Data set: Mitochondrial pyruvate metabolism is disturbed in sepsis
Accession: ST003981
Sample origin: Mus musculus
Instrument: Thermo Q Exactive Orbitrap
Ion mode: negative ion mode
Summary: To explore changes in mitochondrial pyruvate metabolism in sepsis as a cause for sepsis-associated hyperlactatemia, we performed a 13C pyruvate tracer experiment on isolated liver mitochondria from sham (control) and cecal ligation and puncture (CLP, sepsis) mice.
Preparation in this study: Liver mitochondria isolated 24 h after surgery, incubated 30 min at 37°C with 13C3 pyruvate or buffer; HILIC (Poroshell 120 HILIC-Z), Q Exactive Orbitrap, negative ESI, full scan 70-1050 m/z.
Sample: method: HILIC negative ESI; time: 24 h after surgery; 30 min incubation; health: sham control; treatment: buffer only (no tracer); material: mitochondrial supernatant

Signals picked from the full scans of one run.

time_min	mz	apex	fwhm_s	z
29.54	212.070	4.9e5	24	-
29.54	212.080	3.2e5	16	-
29.55	359.253	7.0e5	15	-
29.55	377.315	4.3e5	14	-
29.56	451.353	6.7e5	26	-
29.56	387.285	3.4e5	50	-
29.56	500.370	3.2e5	33	-
29.57	320.305	1.2e6	17	-
29.57	213.074	4.1e5	9	-
29.58	529.305	2.8e6	11	1
29.58	235.133	3.2e5	9	-
29.60	489.333	4.0e5	134	-
29.61	430.328	1.3e6	33	-
29.61	380.326	5.3e5	17	-
29.62	295.201	2.1e6	19	1
29.62	421.378	5.9e5	21	-
29.62	466.364	4.4e5	13	-
29.64	100.934	8.0e6	111	-
29.64	352.247	1.9e6	15	1
29.64	573.331	1.5e6	11	1
29.64	437.106	5.0e5	65	-
29.64	321.309	3.1e5	14	-
29.65	272.222	3.0e6	12	1
29.65	340.247	1.7e6	13	-
29.65	262.180	7.7e5	19	-
29.65	479.385	7.3e5	18	1
29.65	367.242	3.4e5	78	-
29.65	325.248	3.2e5	32	-
29.66	421.306	1.1e6	23	1
29.66	168.176	7.8e5	13	-
29.66	415.353	4.1e5	14	-
29.67	213.074	4.1e5	3	-
29.68	362.253	2.2e6	17	1
29.68	324.253	1.3e6	14	-
29.68	818.587	1.1e6	15	-
29.68	617.357	7.5e5	10	1
29.69	205.159	2.2e6	14	1
29.69	341.250	3.8e5	13	-
29.71	165.041	1.7e6	12	-
29.71	269.186	5.8e5	15	-
29.71	661.383	4.7e5	11	-
29.71	213.074	3.6e5	3	-
29.72	439.317	1.1e6	39	-
29.72	705.409	3.3e5	9	-
29.72	579.494	3.0e5	92	-
29.74	379.295	9.2e5	17	-
29.74	305.211	3.9e5	18	-
29.75	360.227	8.7e5	13	-
29.75	99.009	6.9e5	7	-
29.75	269.222	3.7e5	23	-
29.75	490.364	3.5e5	36	-
29.75	472.411	3.1e5	63	-
29.76	498.354	4.3e5	16	-
29.76	443.311	3.5e5	91	-
29.76	408.274	3.3e5	17	-
29.76	440.320	3.3e5	35	-
29.76	505.327	3.1e5	39	-
29.76	479.348	3.0e5	22	-
29.77	192.139	7.0e5	16	-
29.77	212.069	4.9e5	200	-
29.78	463.147	4.5e5	78	-
29.78	393.293	3.0e5	7	-
29.79	818.587	1.2e6	6	-
29.79	435.358	1.1e6	17	-
29.79	418.306	4.6e5	13	-
29.79	428.312	3.1e5	14	-
29.80	139.076	2.2e6	14	-
29.80	389.256	1.5e6	13	1
29.81	269.211	8.3e5	14	-
29.81	404.279	4.2e5	52	-
29.81	476.385	3.5e5	16	-
29.81	436.361	3.2e5	16	-
29.82	453.332	1.8e6	14	1
29.82	414.285	9.3e5	20	-
29.82	99.009	7.0e5	2	-
29.82	213.074	4.8e5	3	-
29.82	482.359	4.4e5	18	-
29.82	511.375	3.7e5	25	-
29.82	478.328	3.2e5	13	-
29.82	320.258	3.1e5	10	-
29.82	422.290	3.0e5	21	-
29.83	415.307	4.1e5	12	-
29.84	399.285	1.1e6	17	1
29.84	320.198	6.2e5	14	-
29.84	444.343	3.7e5	19	-
29.84	301.058	3.6e5	66	-
29.85	372.274	3.4e5	28	-
29.85	478.401	3.3e5	12	-
29.85	390.299	3.3e5	13	-
29.86	401.129	1.7e6	124	-
29.86	99.009	7.5e5	3	-
29.86	213.197	5.0e5	20	-
29.87	330.227	1.2e6	16	-
29.87	542.453	6.3e5	68	-
29.87	347.268	5.1e5	16	-
29.87	429.332	4.9e5	22	-
29.87	391.253	4.3e5	13	-
29.87	426.321	3.3e5	17	-
29.87	415.145	3.2e5	94	-
29.87	393.293	3.0e5	11	-
29.88	227.212	7.5e5	17	-
29.88	422.337	4.8e5	20	-
29.88	344.278	3.2e5	14	-
29.89	213.074	3.9e5	5	-
29.89	454.372	3.3e5	20	-
29.90	415.259	5.7e5	14	-
29.90	212.080	4.9e5	3	-
29.90	437.337	4.7e5	17	-
29.90	475.353	3.7e5	78	-
29.91	461.151	3.2e6	113	-
29.91	433.306	2.1e6	13	1
29.91	212.070	4.3e5	13	-
29.91	293.186	3.4e5	17	-
29.92	376.261	3.8e5	14	-
29.93	397.306	1.9e6	16	-
29.93	485.359	1.4e6	14	1
29.93	402.285	4.3e5	56	-
29.93	402.128	3.1e5	53	-
29.94	462.151	6.0e5	78	-
29.94	212.080	3.8e5	8	-
29.94	492.380	3.7e5	15	-
29.95	296.222	2.8e6	14	1
29.95	407.326	1.1e6	32	1
29.96	337.203	5.8e6	11	1
29.96	467.348	1.8e6	18	1
29.96	361.247	5.3e5	14	-
29.96	398.309	4.7e5	14	-
29.96	294.206	3.0e5	85	-
29.97	299.258	1.3e6	17	-
29.97	99.009	7.1e5	7	-
29.97	225.185	4.9e5	18	-
29.97	213.074	4.2e5	15	-
29.98	297.253	6.5e5	18	-
29.99	212.069	4.7e5	24	-
29.99	473.338	3.0e5	76	-
30.00	550.458	9.9e5	13	-
30.00	440.348	3.0e5	16	-
30.02	271.227	2.9e6	15	-
30.02	342.263	1.3e6	13	1
30.03	403.295	3.8e5	87	-
30.04	213.185	1.0e6	17	-
30.04	99.009	6.2e5	6	-
30.04	393.284	6.0e5	258	-
30.04	272.230	4.7e5	16	-
30.05	380.279	5.8e6	13	1
30.05	483.343	1.1e6	51	-
30.05	505.301	9.2e5	12	1
30.05	424.305	5.4e5	20	-
30.05	475.167	3.7e5	159	-
30.05	551.462	3.3e5	12	-
30.06	334.284	4.0e5	20	-
30.06	320.258	3.6e5	16	-
30.06	356.234	3.5e5	12	-
30.06	399.358	3.4e5	32	-
30.06	393.293	3.0e5	7	-
30.08	284.222	1.0e7	28	1
30.08	376.269	1.9e6	15	-
30.08	500.370	4.3e5	31	-
30.10	368.279	1.0e6	29	-
30.10	377.271	9.4e5	47	-
30.10	531.317	4.1e5	11	-
30.11	339.198	6.1e6	13	-
30.11	299.232	3.6e6	13	1
30.11	449.337	4.4e5	18	-
30.11	470.396	3.8e5	16	-
30.11	395.326	3.3e5	16	-
30.12	381.230	4.0e6	10	1
30.12	99.009	6.8e5	5	-
30.12	385.342	6.5e5	22	-
30.12	326.268	4.1e5	22	-
30.12	459.343	3.3e5	16	-
30.13	512.443	5.1e5	22	-
30.14	369.274	2.7e6	16	1
30.14	429.296	1.4e6	13	1
30.14	340.201	1.2e6	13	-
30.14	387.285	3.1e5	22	-
30.15	351.252	1.2e6	13	1
30.15	332.269	4.2e5	289	-
30.15	653.301	4.1e5	11	-
30.15	212.080	3.9e5	9	-
30.15	341.194	3.0e5	10	-
30.17	405.286	1.1e6	12	1
30.18	142.124	4.6e6	13	1
30.18	197.154	1.9e6	13	1
30.18	376.261	1.8e6	12	1
30.18	386.289	1.3e6	14	1
30.20	686.539	3.1e5	12	-
30.20	486.427	3.1e5	18	-
30.22	424.352	3.7e5	18	-
30.22	442.291	3.3e5	12	-
30.23	425.256	2.0e6	10	1
30.23	405.310	5.6e5	15	-
30.23	212.070	4.9e5	14	-
30.23	406.295	3.5e5	17	-
30.23	425.345	3.2e5	16	-
30.24	393.310	1.8e6	14	1
30.24	384.252	4.0e5	12	-
30.24	484.375	3.3e5	45	-
30.24	382.269	3.2e5	9	-
30.25	319.226	1.4e6	15	-
30.26	388.284	5.6e5	13	-
30.27	478.328	6.1e5	13	-
30.27	487.353	5.6e5	25	-
30.27	430.364	2.6e6	16	1
30.27	370.342	7.9e5	16	-
30.27	341.279	5.7e5	40	-
30.27	320.229	3.3e5	11	-
30.28	345.192	6.6e5	12	-
30.28	404.304	4.6e5	22	-
30.28	407.299	3.2e5	161	-
30.28	290.175	3.1e5	11	-
30.28	393.293	3.0e5	11	-
30.29	469.283	1.3e6	10	1
30.29	431.311	1.1e6	21	1
30.29	418.306	6.0e5	13	-
30.29	213.074	4.4e5	15	-
30.30	393.293	3.1e5	12	-
30.32	114.092	1.8e6	23	-
30.32	251.201	1.4e6	12	1
30.32	426.368	5.7e5	47	-
30.33	196.170	1.9e6	37	-
30.33	304.227	7.3e5	18	-
30.33	513.310	6.4e5	11	-
30.33	454.353	3.2e5	12	-
30.34	212.070	5.4e5	16	-
30.34	393.268	4.8e5	23	-
30.35	220.146	3.7e5	15	-
30.36	239.201	7.2e5	29	-
30.36	301.164	3.3e5	12	-
30.36	437.337	3.2e5	58	-
30.37	212.080	3.9e5	4	-
30.37	447.063	3.4e5	12	-
30.38	361.185	5.0e5	12	-
30.38	254.175	3.4e5	32	-
30.38	407.273	3.2e5	11	-
30.39	346.248	1.9e6	13	-
30.39	398.309	3.3e5	26	-
30.39	86.061	3.1e5	82	-
30.40	321.209	5.6e5	11	-
30.40	311.269	3.6e5	13	-
30.41	368.326	2.7e6	21	-
30.41	159.122	9.1e5	40	-
30.42	428.348	4.9e6	14	1
30.42	406.270	1.3e6	13	-
30.42	272.222	7.3e5	12	-
30.42	347.251	3.5e5	13	-
30.44	227.212	7.0e6	16	-
30.44	496.411	1.7e6	18	1
30.44	413.337	1.4e6	17	-
30.45	158.118	1.1e7	39	-
30.45	416.300	1.8e6	22	1
30.45	401.301	1.7e6	59	1
30.45	403.272	1.1e6	15	-
30.45	139.076	9.6e5	19	-
30.45	353.315	6.4e5	14	-
30.45	369.330	6.0e5	21	-
30.45	366.311	4.2e5	13	-
30.45	556.470	3.6e5	39	-
30.45	414.332	3.2e5	20	-
30.45	405.269	3.1e5	16	-
30.46	427.317	5.9e6	16	1
30.46	254.370	3.9e6	2	-
30.46	393.293	3.0e5	9	-
30.46	512.406	3.0e5	37	-
30.47	228.215	9.6e5	16	-
30.48	408.310	3.0e5	28	-
30.50	414.340	4.1e5	16	-
30.51	248.201	9.3e5	14	-
30.51	457.327	3.3e5	36	-
30.52	413.373	6.2e6	14	1
30.52	240.233	1.1e6	13	-
30.52	254.363	4.4e5	3	-
30.52	295.237	3.4e5	29	-
30.53	283.238	4.8e6	16	1
30.53	417.322	7.0e5	16	-
30.53	340.283	5.8e5	15	-
30.53	471.343	4.1e5	78	-
30.53	313.237	3.3e5	10	-
30.54	501.354	8.6e5	18	1
30.55	818.588	1.8e6	51	-
30.55	586.646	5.6e5	11	1
30.55	610.675	3.3e5	8	-
30.56	392.290	3.3e6	305	-
30.56	419.318	3.2e5	271	-
30.57	252.358	2.2e6	12	-
30.57	335.268	3.3e5	29	-
30.58	99.009	7.3e5	140	-
30.58	314.391	5.1e5	13	-
30.58	466.437	3.0e5	37	-
30.60	353.279	1.6e6	16	-
30.60	415.352	6.2e5	31	-
30.61	486.390	8.5e5	50	-
30.61	364.320	4.3e5	37	-
30.61	445.319	3.0e5	13	-
30.62	209.142	3.0e5	11	-
30.63	526.458	2.0e6	20	1
30.63	173.101	3.0e5	15	-
30.64	227.201	8.8e6	13	1
30.65	254.365	4.9e5	5	-
30.65	454.372	3.7e5	33	-
30.65	452.337	3.6e5	18	-
30.66	424.342	1.9e6	18	1
30.66	468.380	1.3e6	28	-
30.66	408.358	8.4e5	26	1
30.66	338.268	7.2e5	14	-
30.67	172.098	3.3e6	17	-
30.67	417.332	2.8e6	27	-
30.67	325.077	2.6e6	12	1
30.67	369.274	1.6e6	15	1
30.67	285.253	3.8e5	64	-
30.68	385.098	1.2e6	12	1
30.68	251.059	3.7e5	12	-
30.69	241.217	1.6e6	15	1
30.72	499.338	6.6e5	16	-
30.72	354.282	3.7e5	17	-
30.74	353.267	8.3e5	14	-
30.74	326.076	4.7e5	12	-
30.74	355.294	7.2e6	29	1
30.74	483.379	2.8e6	17	1
30.74	418.335	7.0e5	25	-
30.74	759.663	3.2e5	18	-
30.75	423.358	7.8e5	20	1
30.75	530.369	7.7e5	14	1
30.75	324.252	5.3e5	14	-
30.76	428.393	4.7e6	14	1
30.76	403.316	9.4e5	58	-
30.77	255.251	4.7e5	15	-
30.77	525.427	3.0e5	16	-
30.78	299.269	1.5e6	29	1
30.79	239.059	5.9e5	14	-
30.80	318.242	4.0e6	13	-
30.80	382.294	3.8e6	14	1
30.80	254.248	2.7e6	15	-
30.80	286.237	6.6e5	14	-
30.80	322.273	5.9e5	14	-
30.81	465.405	4.4e5	17	-
30.83	319.245	8.5e5	13	-
30.83	554.454	3.6e5	15	-
30.83	519.380	3.4e5	27	-
30.84	444.343	1.6e6	16	1
30.84	409.342	1.1e6	31	1
30.84	297.242	3.7e5	14	-
30.84	510.391	3.0e5	38	-
30.85	473.282	4.5e6	10	1
30.86	212.070	5.7e5	35	-
30.87	407.326	9.7e5	21	-
30.88	283.274	5.2e5	13	-
30.88	429.332	4.2e5	40	-
30.89	359.289	1.2e6	25	-
30.89	384.321	8.2e5	17	-
30.89	469.383	4.0e5	27	-
30.89	412.269	3.4e5	23	-
30.90	471.379	7.0e5	25	1
30.93	479.348	3.8e5	31	-
30.94	411.358	3.5e5	20	-
30.95	225.197	5.6e5	16	-
30.96	253.216	5.4e6	13	1
30.96	486.427	4.6e5	32	-
30.97	442.364	7.1e5	13	-
30.97	299.258	4.1e5	17	-
30.97	382.342	3.0e5	14	-
30.98	401.337	1.9e6	17	1
30.98	406.306	1.7e6	316	-
30.98	388.295	6.8e5	13	1
30.98	341.315	4.1e5	16	-
30.98	448.317	7.7e5	13	1
30.98	212.080	4.4e5	57	-
30.99	331.265	1.9e6	298	-
30.99	439.353	4.1e5	42	-
30.99	379.331	3.5e5	23	-
31.00	405.303	8.6e6	316	-
31.00	455.348	9.1e5	18	1
31.00	312.253	5.3e5	27	-
31.00	481.400	4.9e5	31	-
31.00	384.172	4.8e5	96	-
31.00	323.268	4.3e5	25	-
31.00	372.274	4.0e5	19	-
31.00	373.305	3.9e5	55	-
31.01	317.210	4.0e5	24	-
31.01	398.309	3.3e5	17	-
31.01	480.416	3.2e5	12	-
31.02	314.268	8.0e5	12	-
31.02	414.285	4.1e5	17	-
31.02	393.292	3.0e5	6	-
31.04	469.400	4.4e5	13	-
31.05	383.173	4.9e6	112	-
31.06	385.170	4.9e5	90	-
31.07	212.070	6.0e5	10	-
31.08	384.177	6.1e5	26	-
31.09	323.152	1.1e6	85	-
31.10	443.348	8.7e5	66	-
31.11	376.320	7.4e5	18	1
31.12	484.375	3.0e5	29	-
31.15	125.097	6.6e5	15	-
31.15	759.663	3.8e5	14	1
31.18	254.248	4.6e6	13	1
31.18	873.748	3.3e5	13	1
31.20	564.475	5.2e5	29	1
31.20	497.395	3.0e5	20	-
31.22	241.216	4.1e6	14	1
